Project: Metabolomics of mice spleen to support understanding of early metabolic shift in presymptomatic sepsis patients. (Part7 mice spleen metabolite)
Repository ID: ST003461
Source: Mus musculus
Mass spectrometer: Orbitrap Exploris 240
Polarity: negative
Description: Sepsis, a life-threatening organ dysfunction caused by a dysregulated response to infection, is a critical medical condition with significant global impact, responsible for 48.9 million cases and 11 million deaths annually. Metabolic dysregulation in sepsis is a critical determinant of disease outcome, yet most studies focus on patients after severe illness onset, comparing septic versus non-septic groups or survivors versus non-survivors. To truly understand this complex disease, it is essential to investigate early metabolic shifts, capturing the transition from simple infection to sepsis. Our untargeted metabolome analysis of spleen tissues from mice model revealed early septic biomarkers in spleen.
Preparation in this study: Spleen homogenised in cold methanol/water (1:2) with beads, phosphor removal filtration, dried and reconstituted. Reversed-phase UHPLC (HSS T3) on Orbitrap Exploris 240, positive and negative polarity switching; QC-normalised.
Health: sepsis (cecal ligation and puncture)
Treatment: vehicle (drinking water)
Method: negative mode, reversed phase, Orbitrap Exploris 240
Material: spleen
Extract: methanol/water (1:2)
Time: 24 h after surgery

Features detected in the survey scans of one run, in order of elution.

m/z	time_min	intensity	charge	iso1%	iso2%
561.865	11.37	4.1e4	-	-	-
667.704	11.37	3.9e4	-	-	-
522.776	11.37	3.8e4	-	-	-
209.919	11.37	3.8e4	-	-	-
611.718	11.38	4.0e4	-	-	-
330.899	11.38	3.8e4	-	-	-
319.889	11.38	3.6e4	-	-	-
250.884	11.41	4.1e4	-	-	-
672.780	11.42	4.2e4	-	-	-
340.203	11.44	3.8e4	-	-	-
538.801	11.45	3.5e4	-	-	-
170.833	11.46	3.6e4	-	-	-
538.826	11.46	3.4e4	-	-	-
102.934	11.49	7.0e4	-	-	-
450.842	11.49	4.1e4	-	-	-
594.838	11.50	4.0e4	-	-	-
257.920	11.50	4.0e4	-	-	-
519.778	11.52	4.2e4	-	-	-
102.934	11.54	7.1e4	-	-	-
248.922	11.54	4.1e4	-	-	-
616.768	11.54	3.9e4	-	-	-
178.961	11.54	3.8e4	-	-	-
365.884	11.54	3.8e4	-	-	-
186.934	11.55	4.3e4	-	-	-
477.778	11.55	4.0e4	-	-	-
198.932	11.56	5.2e4	-	-	-
335.881	11.56	3.5e4	-	-	-
251.938	11.57	4.3e4	-	-	-
223.901	11.60	1.3e5	-	-	-
271.228	11.60	4.5e4	-	-	-
426.829	11.60	4.2e4	-	-	-
142.929	11.60	3.6e4	-	-	-
236.920	11.60	3.5e4	-	-	-
357.922	11.61	4.0e4	-	-	-
170.833	11.61	3.9e4	-	-	-
319.890	11.61	3.6e4	-	-	-
403.849	11.64	3.6e4	-	-	-
748.725	11.65	3.5e4	-	-	-
155.897	11.66	4.0e4	-	-	-
339.233	11.67	3.9e4	-	-	-
